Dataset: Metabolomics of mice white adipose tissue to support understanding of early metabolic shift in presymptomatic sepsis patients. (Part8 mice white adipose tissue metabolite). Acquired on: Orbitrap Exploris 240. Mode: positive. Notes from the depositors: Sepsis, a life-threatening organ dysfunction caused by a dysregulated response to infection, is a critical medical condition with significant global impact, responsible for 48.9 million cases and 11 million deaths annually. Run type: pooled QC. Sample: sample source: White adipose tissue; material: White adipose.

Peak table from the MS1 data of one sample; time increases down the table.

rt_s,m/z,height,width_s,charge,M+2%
402,725.467,2.1e5,5,-,-
402,130.963,1.6e5,8,-,-
402,582.559,7.5e5,2,-,-
402,776.408,5.4e5,3,3,-
402,332.218,3.8e5,2,-,-
402,884.948,3.6e5,3,-,-
402,165.091,2.1e5,3,-,-
403,412.210,7.7e5,3,-,-
403,267.180,4.5e5,5,-,-
403,185.117,2.4e5,12,-,-
403,710.386,1.2e5,3,-,-
404,275.113,8.6e5,6,-,-
404,167.107,3.9e5,9,-,-
404,393.755,3.0e5,5,-,-
404,73.065,2.5e5,7,-,-
404,164.984,1.3e5,11,-,-
404,144.065,8.9e4,9,-,-
404,240.181,7.2e5,3,-,-
404,186.149,6.6e5,3,-,-
404,713.423,6.4e5,3,1,-
404,315.105,5.0e5,6,-,-
404,578.338,4.0e5,3,-,-
404,223.154,3.3e5,7,-,-
404,534.636,3.2e5,3,3,-
404,407.265,3.2e5,3,-,-
404,524.830,1.7e5,3,-,-
404,394.754,1.2e5,3,-,-
404,130.086,1.1e5,10,-,-
404,133.086,1.1e5,10,-,-
404,111.080,8.4e4,10,-,-
405,648.862,5.0e5,3,2,-
405,206.154,4.5e5,3,-,-
405,143.107,2.1e5,25,-,-
405,209.115,1.9e5,4,-,-
405,169.122,1.4e5,5,-,-
405,146.081,9.7e4,10,-,-
405,85.065,9.6e4,10,-,-
405,225.110,8.3e4,9,-,-
406,340.260,5.8e5,3,-,-
406,251.139,5.4e5,3,-,-
406,518.291,3.8e5,3,-,-
406,123.117,3.7e5,3,-,-
406,310.150,3.7e5,5,-,-
406,107.085,3.0e5,5,-,-
406,665.100,1.8e5,6,-,-
406,243.170,1.5e5,3,-,-
406,151.112,1.1e5,3,-,-
406,155.154,1.1e5,10,-,-
406,180.102,1.1e5,3,-,-
406,117.055,1.1e5,6,-,-
406,102.128,9.3e4,10,-,-
406,313.310,7.2e4,9,-,-
406,117.091,2.4e5,7,-,-
406,460.276,2.2e5,3,-,-
406,685.822,2.0e5,5,-,-
406,687.636,2.0e5,5,-,-
406,301.152,1.9e5,3,-,-
406,86.096,1.7e5,5,-,-
406,708.009,1.7e5,4,-,-
406,264.873,1.2e5,11,-,-
406,172.152,1.1e5,9,-,-
407,782.811,6.2e5,3,-,-
407,782.955,5.2e5,3,-,-
407,783.098,4.8e5,3,-,-
407,233.102,4.4e5,5,-,-
407,606.315,3.7e5,3,2,-
407,913.279,3.5e5,3,-,-
407,913.113,3.0e5,3,3,-
407,435.273,2.6e5,3,-,-
407,293.123,2.2e5,4,-,-
407,362.208,2.1e5,3,-,-
407,913.613,1.9e5,3,-,-
407,101.060,1.7e5,9,-,-
407,738.376,1.7e5,5,-,-
407,187.096,1.7e5,4,-,-
407,686.011,1.4e5,6,-,-
407,635.017,1.3e5,3,-,-
407,402.269,1.2e5,4,-,-
407,707.977,1.1e5,5,-,-
407,132.102,9.3e4,8,-,-
407,109.065,7.5e4,9,-,-
408,530.330,5.8e5,3,-,-
408,193.143,5.6e5,5,-,-
408,572.814,3.7e5,3,2,-
408,522.304,3.7e5,4,-,-
408,215.125,3.6e5,5,-,-
408,346.324,3.4e5,3,-,-
408,819.748,2.6e5,3,-,-
408,311.686,2.0e5,3,-,-
408,820.079,1.7e5,3,-,-
408,506.785,1.6e5,3,-,-
408,236.907,9.0e4,10,-,-
408,694.390,8.6e4,5,-,-
408,489.766,8.3e5,3,2,-
408,401.276,7.2e5,3,-,-
408,698.863,4.9e5,3,-,-
408,931.482,3.6e5,3,-,-
408,698.614,2.5e5,3,-,-
408,423.258,2.5e5,3,-,-
408,88.021,1.9e5,4,-,-
408,328.233,1.5e5,4,-,-
408,607.347,1.2e5,4,-,-
409,277.158,4.0e5,3,-,-
409,318.181,3.3e5,3,-,-
409,352.221,2.9e5,3,-,-
409,792.390,2.8e5,3,-,-
409,188.093,1.8e5,3,-,-
409,127.075,1.6e5,11,-,-
409,311.207,1.5e5,5,-,-
409,199.097,1.4e5,5,-,-
409,167.070,1.4e5,4,-,-
410,792.292,4.3e5,3,-,-
410,792.092,4.2e5,3,-,-
410,792.191,4.2e5,3,-,-
410,792.492,3.7e5,3,-,-
410,143.070,3.4e5,2,-,-
410,879.989,3.3e5,3,-,-
410,880.100,3.3e5,3,-,-
410,880.323,2.6e5,3,-,-
410,879.877,2.1e5,3,3,-
410,791.990,1.9e5,3,-,-
410,792.593,1.5e5,3,-,-
410,115.075,1.0e5,11,-,-
410,316.223,5.0e5,2,-,-
410,304.696,3.4e5,3,-,-
410,152.107,3.0e5,3,-,-
410,333.699,2.8e5,3,-,-
410,125.096,2.8e5,6,-,-
410,428.797,2.5e5,3,-,-
410,296.183,2.3e5,3,-,-
410,142.123,1.9e5,3,-,-
410,696.995,1.4e5,3,-,-
410,791.890,1.2e5,4,-,-
411,188.128,7.9e5,3,-,-
411,714.902,5.5e5,3,2,-
411,232.154,3.4e5,3,-,-
411,153.091,3.4e5,5,-,-
411,696.596,3.3e5,3,-,-
411,301.152,3.3e5,3,-,-
411,604.010,2.9e5,3,3,-
411,202.144,2.8e5,3,-,-
411,211.133,2.3e5,29,-,-
411,733.711,2.3e5,3,-,-
411,214.144,2.2e5,3,-,-
411,135.080,1.8e5,3,-,-
411,759.419,1.7e5,3,-,-
411,284.207,1.5e5,4,-,-
411,696.396,1.4e5,3,-,-
411,580.665,1.4e5,3,-,-
411,271.116,1.4e5,3,-,-
411,213.112,8.7e4,3,-,-
411,97.101,8.4e4,3,-,-
411,322.915,8.4e4,10,-,-
412,387.260,3.0e5,3,-,-
412,154.123,1.5e5,4,-,-
412,123.080,1.5e5,11,-,-
412,139.075,9.6e4,9,-,-
412,734.074,7.3e5,3,3,-
412,173.117,6.6e5,4,-,-
412,683.379,4.9e5,3,-,-
412,342.239,3.5e5,7,-,-
412,314.850,1.3e5,12,-,-
412,137.096,1.3e5,5,-,-
412,97.065,9.8e4,10,-,-
413,652.412,7.7e5,3,-,-
413,326.709,4.8e5,3,-,-
413,109.101,4.4e5,7,-,-
413,785.931,2.4e5,4,-,-
413,187.133,1.7e5,3,-,-
413,287.147,1.7e5,3,-,-
414,364.224,3.9e5,3,-,-
414,582.994,3.4e5,3,-,-
414,373.245,1.9e5,5,-,-
414,372.259,1.8e5,3,-,-
414,245.150,5.6e5,3,-,-
414,726.106,4.8e5,5,-,-
414,680.758,4.3e5,7,-,-
414,140.107,4.2e5,3,-,-
414,95.085,3.9e5,7,-,-
414,241.068,3.3e5,5,-,-
414,648.329,3.2e5,3,-,-
414,726.038,2.9e5,5,-,-
414,571.068,2.6e5,3,-,-
414,359.229,1.6e5,3,-,-
415,309.181,6.0e5,3,-,-
415,681.135,2.5e5,3,-,-
415,680.884,2.3e5,3,-,-
415,130.159,1.9e5,37,-,-
415,763.751,1.9e5,3,-,-
415,631.671,1.9e5,6,-,-
416,313.155,7.6e5,3,-,-
416,548.647,7.5e5,3,3,-
416,267.168,6.2e5,3,-,-
416,702.715,6.0e5,4,-,-
416,680.851,4.9e5,5,-,-
416,660.096,4.7e5,6,-,-
416,702.618,4.6e5,5,-,-
416,146.118,3.9e5,3,-,-
416,604.812,3.8e5,3,-,-
416,680.818,3.3e5,5,-,-
416,548.327,3.0e5,4,-,-
416,729.862,2.4e5,6,-,-
416,84.960,2.2e5,139,-,-
416,128.107,2.2e5,6,-,-
416,712.992,5.6e5,4,-,-
416,702.783,3.7e5,5,-,-
417,733.085,6.4e5,3,3,-
417,87.044,3.0e5,5,-,-
417,702.650,2.8e5,7,-,-
417,169.086,1.8e5,36,-,-
418,662.856,6.1e5,3,2,-
418,379.249,6.0e5,3,-,-
418,498.804,5.3e5,5,2,-
418,227.175,4.5e5,3,-,-
418,294.179,4.3e5,3,-,-
418,539.645,3.9e5,3,-,-
418,279.170,5.9e5,3,-,-
418,834.791,4.4e5,3,3,-
418,115.075,3.3e5,11,-,-
418,718.790,1.8e5,5,-,-
418,111.092,1.7e5,20,-,-
418,179.064,1.3e5,20,-,-
419,231.135,3.3e5,3,-,-
419,933.404,2.5e5,3,-,-
420,401.262,8.0e5,3,-,-
420,281.196,1.4e5,6,-,-
420,766.710,1.4e5,3,-,-
420,769.010,1.4e5,3,-,-
420,765.014,7.4e5,3,-,-
420,708.731,7.2e5,3,2,-
420,901.657,7.0e5,3,-,-
420,902.382,6.8e5,3,-,-
420,831.344,6.8e5,3,-,-
420,763.786,6.4e5,3,1,-
420,767.550,6.1e5,3,-,-
420,826.520,5.8e5,3,-,-
420,767.627,5.5e5,3,-,-
420,828.684,5.4e5,3,-,-
420,709.161,5.4e5,3,-,-
420,767.318,4.9e5,4,-,-
420,827.433,4.9e5,3,1,-
420,767.395,4.8e5,3,-,-
420,828.767,4.8e5,3,-,-
420,828.601,4.7e5,5,-,-
420,767.471,4.6e5,5,-,-
420,831.262,4.5e5,3,3,-
420,366.236,4.4e5,5,-,-
420,828.516,4.1e5,3,3,-
420,763.861,3.8e5,3,-,-
420,767.858,3.4e5,2,-,-
420,712.797,3.1e5,5,-,-
420,708.588,2.9e5,3,-,-
420,767.242,2.8e5,3,-,-
420,902.475,2.7e5,3,-,-
420,710.376,2.7e5,4,-,-
420,906.829,2.6e5,3,-,-
420,906.921,2.5e5,3,-,-
420,694.021,2.5e5,5,-,-
420,902.565,2.4e5,3,-,-
420,904.108,1.9e5,3,-,-
420,213.160,1.8e5,4,-,-
420,766.395,1.6e5,5,-,-
420,679.373,1.5e5,3,-,-
420,153.091,1.5e5,21,-,-
420,116.071,1.1e5,19,-,-
421,299.110,6.3e5,3,-,-
421,763.019,5.7e5,3,-,-
421,219.123,5.5e5,2,-,-
421,831.176,4.6e5,3,3,-
421,277.128,4.4e5,3,-,-
421,197.078,4.0e5,2,-,-
421,195.099,2.8e5,3,-,-
421,767.702,2.6e5,5,-,-
421,763.937,2.5e5,5,-,-
421,765.405,2.4e5,3,-,-
421,157.086,2.2e5,3,-,-
421,225.132,1.4e5,20,-,-
421,140.107,1.2e5,4,-,-
422,227.212,5.8e5,3,-,-
422,736.865,2.8e5,3,-,-
422,116.107,2.7e5,3,-,-
422,84.044,1.1e5,18,-,-
422,778.765,5.1e5,2,-,-
422,474.291,2.9e5,3,-,-
422,779.100,2.8e5,3,-,-
422,212.176,2.7e5,3,-,-
422,133.086,8.8e4,7,-,-
422,139.075,8.2e4,6,-,-
423,445.288,9.0e5,3,2,-
423,277.158,7.7e5,3,-,-
423,376.225,3.6e5,6,-,-
423,111.117,2.8e5,3,-,-
423,725.078,1.8e5,3,3,-
423,169.121,1.6e5,6,-,-
423,99.044,1.2e5,16,-,-
424,203.121,6.3e5,3,-,-
424,364.233,5.5e5,2,-,-
424,213.110,3.2e5,3,-,-
424,141.091,2.9e5,5,-,-
424,158.118,2.7e5,4,-,-
424,69.070,2.2e5,4,-,-
424,709.121,2.0e5,3,-,-
424,123.080,1.8e5,19,-,-
424,944.823,1.7e5,3,-,-
424,166.123,1.5e5,3,-,-
424,225.110,1.2e5,6,-,-
424,159.102,8.4e4,3,-,-
424,467.302,8.2e5,3,2,-
424,378.239,3.7e5,3,-,-
424,453.344,3.6e5,3,-,-
424,581.320,1.9e5,3,-,-
424,201.112,1.2e5,5,-,-
424,221.138,9.6e4,3,-,-
425,325.222,4.9e5,5,-,-
425,165.091,1.7e5,16,-,-
425,347.204,1.2e5,5,-,-
425,89.071,7.1e4,3,-,-
426,489.315,8.0e5,3,2,-
426,540.304,4.5e5,3,-,-
426,605.363,3.6e5,3,-,-
426,506.830,3.1e5,3,-,-
426,846.065,2.7e5,3,-,-
426,605.112,2.2e5,3,2,-
426,770.609,2.1e5,7,-,-
426,846.166,1.8e5,3,-,-
426,769.335,1.7e5,4,-,-
426,770.700,1.6e5,4,-,-
426,143.107,1.6e5,7,-,-
426,846.267,1.5e5,3,-,-
426,756.422,1.4e5,4,-,-
426,819.145,1.1e5,3,-,-
426,199.133,1.1e5,5,-,-
426,88.022,5.5e5,3,-,-
426,263.149,3.3e5,3,-,-
426,827.434,3.1e5,3,2,-
426,769.242,2.4e5,3,-,-
426,281.184,2.3e5,4,-,-
426,845.966,2.3e5,5,-,-
426,769.062,2.3e5,3,-,-
426,449.276,2.0e5,5,-,-
426,771.945,1.7e5,3,-,-
426,770.426,1.5e5,3,-,-
426,656.574,1.5e5,3,-,-
426,706.390,1.2e5,3,-,-
426,86.096,1.1e5,13,-,-
426,146.118,9.9e4,11,-,-
427,511.328,7.7e5,3,2,-
427,245.138,5.8e5,3,-,-
427,285.131,5.4e5,3,-,-
427,670.381,2.8e5,3,-,-
427,670.580,1.7e5,3,-,-
427,670.782,1.5e5,3,-,-
427,386.275,1.3e5,5,-,-
427,228.232,9.8e4,3,-,-
427,263.889,8.2e4,13,-,-
427,180.102,7.2e4,4,-,-
428,481.400,4.6e5,3,-,-
428,184.133,2.9e5,3,-,-
428,698.908,2.9e5,3,-,-
428,306.155,2.7e5,3,-,-
428,656.173,2.5e5,3,-,-
428,343.137,2.4e5,3,-,-
428,544.317,1.7e5,3,-,-
428,939.845,1.4e5,3,-,-
428,229.107,1.3e5,4,-,-
428,847.368,8.3e4,5,-,-
428,127.075,8.1e4,4,-,-
428,533.341,7.0e5,3,2,-
428,301.162,6.3e5,3,-,-
428,280.238,5.1e5,3,-,-
428,845.917,4.1e5,3,2,-
428,564.281,3.6e5,3,3,-
428,852.693,2.8e5,3,-,-
428,277.141,2.3e5,3,-,-
428,852.443,1.4e5,3,-,-
428,246.170,1.3e5,4,-,-
428,149.096,1.2e5,9,-,-
428,308.900,1.1e5,15,-,-
428,111.080,9.8e4,14,-,-
428,202.144,7.4e4,5,-,-
429,229.227,8.8e5,3,-,-
429,219.138,8.6e5,3,-,-
429,229.143,7.3e5,3,-,-
429,555.354,7.1e5,3,2,-
429,373.090,4.8e5,3,-,-
429,335.134,4.2e5,3,-,-
429,269.136,3.2e5,4,-,-
429,807.203,2.3e5,3,-,-
429,128.107,2.0e5,5,-,-
429,119.959,1.1e5,17,-,-
430,366.176,5.9e5,3,-,-
430,241.141,3.0e5,4,-,-
430,756.878,2.9e5,3,-,-
430,168.138,2.5e5,5,-,-
430,186.149,2.3e5,4,-,-
430,819.465,2.3e5,3,-,-
430,819.668,2.0e5,3,-,-
430,113.096,1.5e5,12,-,-
430,847.269,1.3e5,5,-,-
430,430.301,1.1e5,3,-,-
